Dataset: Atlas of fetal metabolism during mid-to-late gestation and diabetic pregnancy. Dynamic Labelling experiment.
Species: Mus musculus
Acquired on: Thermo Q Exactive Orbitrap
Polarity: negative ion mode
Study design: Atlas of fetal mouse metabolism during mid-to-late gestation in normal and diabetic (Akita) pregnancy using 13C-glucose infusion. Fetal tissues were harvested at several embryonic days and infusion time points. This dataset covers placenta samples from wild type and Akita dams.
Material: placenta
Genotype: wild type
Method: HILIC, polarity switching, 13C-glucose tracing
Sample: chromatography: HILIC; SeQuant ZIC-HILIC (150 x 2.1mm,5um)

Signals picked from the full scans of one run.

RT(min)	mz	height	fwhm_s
21.92	123.044	9.8e3	30
21.97	194.963	2.5e4	331
21.97	136.990	2.5e4	249
21.97	76.981	1.6e4	340
22.03	294.910	8.3e4	485
22.03	288.069	2.3e4	265
22.03	94.982	1.8e4	72
22.03	106.048	1.2e4	82
22.03	168.065	1.0e4	26
22.03	146.986	9.3e3	49
22.08	366.849	1.3e4	33
22.08	161.082	1.3e4	127
22.08	183.101	1.0e4	26
22.14	94.007	2.4e4	304
22.19	294.922	1.7e4	304
22.19	207.112	9.3e3	43
22.25	569.935	1.3e4	482
22.25	122.042	1.1e4	17
22.30	276.900	4.7e4	472
22.30	94.995	1.3e4	26
22.36	240.142	1.8e4	307
22.36	520.806	1.3e4	88
22.36	144.109	1.0e4	36
22.47	460.841	1.2e4	23
22.47	498.798	1.2e4	75
22.47	437.825	8.9e3	20
22.52	100.002	6.4e4	150
22.52	316.892	5.2e4	88
22.52	416.852	2.9e4	78
22.52	114.950	1.8e4	242
22.52	234.956	1.5e4	114
22.52	208.096	1.1e4	23
22.52	121.064	1.1e4	40
22.52	148.014	1.0e4	16
22.58	382.863	5.0e4	29
22.58	482.822	3.7e4	23
22.58	300.915	3.7e4	59
22.58	342.871	2.8e4	79
22.58	343.869	2.4e4	16
22.58	216.933	2.1e4	82
22.58	224.914	1.3e4	101
22.58	165.065	1.2e4	147
22.63	355.877	3.0e4	26
22.63	464.810	1.2e4	13
22.69	448.835	3.8e4	19
22.69	406.879	2.9e4	16
22.69	340.907	2.3e4	26
22.69	200.056	1.8e4	209
22.69	195.050	1.7e4	186
22.74	372.891	5.3e4	57
22.74	488.826	2.8e4	36
22.74	280.941	2.5e4	64
22.74	456.832	2.3e4	13
22.74	169.060	1.7e4	153
22.74	144.019	1.3e4	114
22.79	478.855	3.0e4	57
22.79	351.888	2.8e4	26
22.79	180.076	2.7e4	176
22.79	438.863	2.7e4	60
22.79	412.884	2.5e4	16
22.85	95.023	1.6e5	127
22.85	119.023	1.3e5	131
22.85	140.045	8.5e4	127
22.85	100.002	6.9e4	19
22.85	141.029	6.4e4	153
22.85	120.019	6.2e4	127
22.85	176.045	5.7e4	127
22.85	151.050	5.5e4	160
22.85	155.045	5.5e4	111
22.85	85.003	5.4e4	49
22.85	126.029	5.4e4	134
22.85	149.034	5.2e4	160
22.85	100.039	5.0e4	170
22.85	162.029	4.6e4	75
22.85	182.056	4.0e4	98
22.85	137.045	3.8e4	111
22.85	180.040	3.8e4	121
22.85	168.040	3.7e4	111
22.85	84.008	3.5e4	98
22.85	177.040	3.2e4	137
22.85	124.039	3.2e4	192
22.85	126.018	3.1e4	131
22.85	129.029	2.9e4	105
22.85	72.992	2.3e4	111
22.85	115.013	2.1e4	124
22.85	221.067	2.0e4	92
22.90	121.039	2.1e5	131
22.90	665.775	2.1e5	13
22.90	82.028	2.0e5	131
22.90	632.789	1.9e5	16
22.90	111.018	1.9e5	131
22.90	137.034	1.7e5	163
22.90	108.019	1.7e5	134
22.90	113.034	1.7e5	127
22.90	130.039	1.7e5	186
22.90	110.034	1.7e5	166
22.90	145.050	1.6e5	186
22.90	579.807	1.6e5	16
22.90	92.024	1.5e5	131
22.90	80.964	1.5e5	189
22.90	150.066	1.5e5	183
22.90	123.055	1.5e5	183
22.90	99.018	1.4e5	127
22.90	163.061	1.3e5	183
22.90	738.754	1.3e5	16
22.90	164.045	1.3e5	114
22.90	96.008	1.3e5	131
22.90	114.018	1.2e5	127
22.90	127.050	1.2e5	121
22.90	123.018	1.2e5	131
22.90	124.050	1.2e5	170
22.90	97.039	1.2e5	131
22.90	118.039	1.2e5	249
22.90	152.045	1.2e5	118
22.90	121.050	1.2e5	275
22.90	771.739	1.1e5	16
22.90	150.029	1.1e5	114
22.90	133.050	1.1e5	186
22.90	131.035	1.1e5	258
22.90	175.061	1.1e5	179
22.90	110.023	1.0e5	101
22.90	166.060	1.0e5	186
22.90	81.044	1.0e5	137
22.90	139.050	1.0e5	131
22.90	138.029	9.7e4	131
22.90	791.736	9.7e4	16
22.90	75.007	9.6e4	166
22.90	146.034	9.3e4	166
22.90	162.066	9.1e4	183
22.90	149.045	8.8e4	179
22.90	72.008	8.7e4	118
22.90	133.039	8.6e4	186
22.90	187.061	8.4e4	179
22.90	160.050	8.3e4	179
22.90	897.699	8.2e4	20
22.90	112.039	8.0e4	170
22.90	844.718	7.9e4	16
22.90	159.066	7.8e4	249
22.90	189.077	7.5e4	216
22.90	116.024	7.5e4	111
22.90	173.045	7.1e4	170
22.90	161.045	7.1e4	173
22.90	135.055	6.4e4	183
22.90	111.055	6.4e4	137
22.90	138.066	6.2e4	183
22.90	191.056	6.1e4	134
22.90	135.018	6.0e4	127
22.90	179.056	6.0e4	173
22.90	453.848	6.0e4	16
22.90	177.077	5.8e4	186
22.90	135.030	5.4e4	98
22.90	115.050	5.3e4	134
22.90	93.008	5.2e4	98
22.90	153.029	5.1e4	101
22.90	154.061	4.9e4	134
22.90	94.028	4.9e4	131
22.90	193.072	4.6e4	160
22.90	202.072	4.4e4	166
22.90	144.055	4.3e4	285
22.90	201.077	4.2e4	216
22.90	203.056	3.9e4	163
22.90	214.072	3.7e4	141
22.90	112.002	3.4e4	105
22.90	116.034	3.4e4	239
22.90	217.072	3.2e4	127
22.90	97.003	3.2e4	46
22.90	127.013	3.1e4	150
22.90	143.045	3.0e4	140
22.90	79.029	3.0e4	82
22.90	194.056	3.0e4	88
22.90	94.003	2.9e4	49
22.90	189.040	2.8e4	88
22.90	139.013	2.8e4	111
22.90	154.049	2.7e4	75
22.90	167.045	2.7e4	111
22.90	142.039	2.5e4	163
22.90	176.056	2.5e4	39
22.90	104.024	2.4e4	131
22.90	248.078	2.2e4	43
22.90	142.049	2.2e4	124
22.90	113.023	2.1e4	176
22.90	147.055	2.1e4	179
22.90	218.067	1.9e4	160
22.96	120.055	2.0e5	249
22.96	200.956	1.3e5	57
22.96	134.984	1.0e5	76
22.96	291.199	1.0e5	10
22.96	82.039	9.3e4	20
22.96	272.882	8.2e4	13
22.96	147.066	7.6e4	186
22.96	108.055	5.4e4	173
22.96	277.183	5.2e4	23
22.96	146.071	5.0e4	199
22.96	90.008	4.6e4	46
22.96	122.961	4.4e4	20
22.96	118.003	4.2e4	16
22.96	186.077	3.8e4	278
22.96	172.061	3.7e4	166
22.96	173.081	3.5e4	140
22.96	87.055	3.3e4	160
22.96	198.077	3.2e4	291
22.96	184.061	2.5e4	26
22.96	135.066	2.3e4	59
22.96	188.946	2.3e4	79
22.96	331.892	2.2e4	26
22.96	212.092	2.2e4	56
22.96	199.096	2.0e4	239
22.96	109.028	1.8e4	150
22.96	155.081	1.8e4	192
23.01	292.190	2.0e5	10
23.01	148.951	1.9e5	13
23.01	77.968	1.8e5	13
23.01	221.153	1.7e5	13
23.01	269.247	1.7e5	10
23.01	176.940	1.6e5	16
23.01	290.028	1.6e5	27
23.01	156.953	1.6e5	10
23.01	78.965	1.4e5	13
23.01	207.138	1.0e5	13
23.01	260.128	1.0e5	10
23.01	381.201	9.8e4	16
23.01	232.923	9.4e4	13
23.01	272.017	9.2e4	20
23.01	241.216	8.4e4	20
23.01	79.955	8.4e4	27
23.01	98.950	8.3e4	10
23.01	173.956	8.2e4	13
23.01	94.982	7.8e4	13
23.01	110.938	6.9e4	20
23.01	253.143	6.7e4	10
23.01	155.945	6.5e4	13
23.01	299.258	6.5e4	13
23.01	351.191	6.2e4	13
23.01	100.000	6.0e4	30
23.01	434.853	5.6e4	20
23.01	174.953	5.3e4	13
23.01	166.045	5.1e4	23
23.01	94.976	4.9e4	20
23.01	216.933	4.8e4	13
23.01	384.874	4.7e4	33
23.01	234.148	4.5e4	10
23.01	540.817	4.4e4	29
23.01	167.052	4.0e4	23
23.01	168.057	3.7e4	29
23.01	250.035	3.6e4	37
23.01	126.903	3.6e4	47
23.01	166.047	3.2e4	20
23.01	194.081	2.9e4	13
23.01	417.860	2.0e4	47
23.01	328.154	1.9e4	254
23.01	162.892	1.4e4	47
23.07	170.117	1.9e5	16
23.07	226.180	1.8e5	10
23.07	220.145	1.6e5	13
23.07	109.940	1.3e5	16
23.07	114.935	1.2e5	62
23.07	133.064	1.0e5	13
23.07	139.936	9.0e4	13
23.07	186.112	8.4e4	10
23.07	240.948	8.4e4	56
23.07	235.169	7.0e4	16
23.07	111.936	5.1e4	13
23.07	162.951	4.3e4	20
23.07	223.133	2.6e4	10
23.12	235.180	1.8e5	13
23.12	331.266	1.4e5	17
23.12	266.928	1.3e5	53
23.12	306.920	7.1e4	63
23.12	108.020	4.5e4	20
23.12	280.263	3.7e4	10
23.12	224.914	2.3e4	37
23.12	163.038	1.8e4	13
23.12	210.079	1.8e4	72
23.12	346.913	1.6e4	20
23.18	183.080	2.7e4	17
23.18	169.122	1.1e4	31
23.23	163.111	1.4e5	14
23.23	412.884	1.7e4	24
23.23	560.814	1.5e4	35
23.23	149.059	1.4e4	24
23.29	253.085	1.3e4	48
23.29	137.023	1.1e4	35
23.35	224.082	2.6e4	21
23.35	878.204	1.5e4	24
23.35	141.054	1.1e4	41
23.35	654.787	1.1e4	28
23.40	178.053	3.5e4	141
23.40	386.879	1.4e4	24
23.40	792.237	1.1e4	45
23.46	120.995	4.7e4	97
23.46	152.037	2.7e4	70
23.46	122.962	2.6e4	58
23.46	166.016	1.3e4	56
23.46	404.870	1.2e4	52
23.46	105.054	9.2e3	35
23.52	96.991	1.1e4	24
23.52	125.096	9.5e3	24
23.58	145.050	3.2e4	83
23.58	188.929	2.0e4	59
23.58	754.078	1.5e4	38
23.58	227.091	1.3e4	173
23.58	898.702	9.3e3	21
23.64	346.054	1.1e4	31
23.64	508.833	1.1e4	41
23.64	150.000	9.8e3	45
23.69	279.232	1.6e4	203
23.69	183.101	1.4e4	186
23.69	172.141	1.1e4	28
23.69	313.163	1.0e4	28
23.69	816.233	1.0e4	21
23.87	180.032	6.0e4	128
23.87	403.028	2.0e4	66
23.87	154.061	1.0e4	21
23.93	124.006	2.5e4	146
23.93	405.028	1.5e4	55
23.93	130.930	1.3e4	31
23.93	131.070	1.1e4	104
23.93	902.200	9.6e3	46
23.98	138.942	1.2e4	49
23.98	474.845	1.1e4	107
23.98	305.918	8.8e3	35
24.04	146.034	1.3e4	59
24.10	259.105	1.0e4	76
24.16	166.047	1.4e4	100
24.16	690.272	1.2e4	35
24.16	193.049	1.2e4	34
24.16	266.150	1.1e4	14
24.16	109.028	9.0e3	31
24.22	119.033	1.6e4	231
24.22	236.123	8.7e3	20
24.27	122.961	2.0e4	55
24.27	135.066	1.7e4	139
24.27	852.705	9.4e3	21
24.27	522.803	9.3e3	24
24.27	160.050	9.3e3	31
24.33	173.081	1.5e4	87
24.33	94.982	1.4e4	41
24.33	331.892	1.2e4	52
24.33	141.054	1.0e4	28
24.33	194.117	8.2e3	28
24.39	340.202	1.2e4	76
24.39	313.163	9.7e3	45
24.39	866.261	9.5e3	20
24.39	126.054	9.2e3	35
24.39	562.796	9.0e3	28
24.44	144.055	1.8e4	111
24.44	408.853	1.4e4	83
24.44	119.024	1.4e4	42
24.44	134.071	1.3e4	38
24.44	135.055	1.2e4	73
24.44	152.045	1.2e4	56
24.44	241.071	1.1e4	73
24.44	235.132	8.8e3	17
24.50	801.837	1.1e4	24
24.56	188.946	1.7e4	55
24.56	248.972	1.3e4	80
24.56	127.038	1.2e4	207
24.56	137.023	1.2e4	38
24.62	169.122	1.4e4	83
24.67	155.070	1.6e4	530
24.67	94.982	1.3e4	28
24.67	417.860	1.2e4	31
24.67	215.091	1.1e4	21
24.74	145.050	2.7e4	31
24.74	123.018	1.4e4	90
24.79	162.951	2.9e4	62
24.79	177.077	1.3e4	73
24.79	155.089	1.2e4	156
24.79	295.404	1.1e4	21
24.79	116.919	1.1e4	80
24.85	108.020	1.4e4	24
24.85	150.000	1.1e4	42
24.85	315.053	1.0e4	24
24.85	236.123	9.6e3	38
24.91	188.929	2.2e4	38
24.91	162.066	1.6e4	207
24.91	269.102	1.5e4	244
24.91	96.055	1.3e4	55
24.91	262.144	1.3e4	100
24.91	207.138	9.4e3	31
24.96	191.106	1.3e4	76
24.96	898.702	1.2e4	28
24.96	141.054	1.1e4	35
25.02	149.059	1.5e4	118
25.02	103.038	1.2e4	42
25.08	122.962	1.6e4	45
25.08	193.049	1.2e4	21
25.08	185.044	9.8e3	59
25.14	140.971	1.5e4	55
25.14	637.289	1.1e4	21
25.19	219.112	1.4e4	159
25.19	142.922	1.2e4	107
25.25	108.020	1.5e4	79
25.31	845.720	1.3e4	31
25.31	103.411	1.1e4	69
25.37	79.863	1.2e4	80
25.37	183.023	1.1e4	31
25.42	620.780	1.5e4	21
25.42	211.132	1.3e4	121
25.42	241.071	1.1e4	38
